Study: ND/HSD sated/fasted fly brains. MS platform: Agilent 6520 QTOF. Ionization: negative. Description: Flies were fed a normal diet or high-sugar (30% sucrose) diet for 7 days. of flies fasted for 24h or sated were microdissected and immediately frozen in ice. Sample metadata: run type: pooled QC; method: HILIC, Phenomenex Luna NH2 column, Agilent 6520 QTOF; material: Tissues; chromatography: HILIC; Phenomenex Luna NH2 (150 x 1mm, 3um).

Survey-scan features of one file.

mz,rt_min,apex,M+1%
520.849,21.75,8.2e2,-
366.933,21.75,7.1e2,-
129.020,21.77,8.6e2,-
198.957,21.78,1.0e3,-
143.109,21.78,7.3e2,-
138.938,21.82,1.3e3,-
260.921,21.82,1.1e3,-
255.233,21.82,9.8e2,-
596.820,21.82,8.1e2,-
283.265,21.83,7.8e2,-
212.913,21.85,1.2e3,-
554.813,21.85,7.7e2,-
379.904,21.85,7.7e2,-
134.972,21.87,1.1e3,-
184.985,21.90,1.7e3,-
354.852,21.90,1.1e3,-
254.958,21.90,1.0e3,-
121.130,21.90,9.4e2,-
413.825,21.90,9.1e2,-
399.864,21.92,7.5e2,-
312.984,21.92,7.4e2,-
458.834,21.93,1.1e3,-
193.052,21.93,8.1e2,-
332.888,21.95,7.5e2,-
285.093,21.95,7.1e2,-
248.873,21.95,6.9e2,-
272.879,21.97,1.0e3,-
233.046,21.98,9.1e2,-
637.786,21.98,7.5e2,-
254.906,22.00,1.5e3,-
416.871,22.00,1.3e3,-
150.941,22.00,9.1e2,-
441.872,22.02,1.2e3,-
114.926,22.02,1.1e3,-
253.020,22.02,8.6e2,-
413.876,22.03,1.2e3,-
501.840,22.03,8.7e2,-
176.046,22.05,1.3e3,-
432.824,22.07,9.2e2,-
285.098,22.07,8.6e2,-
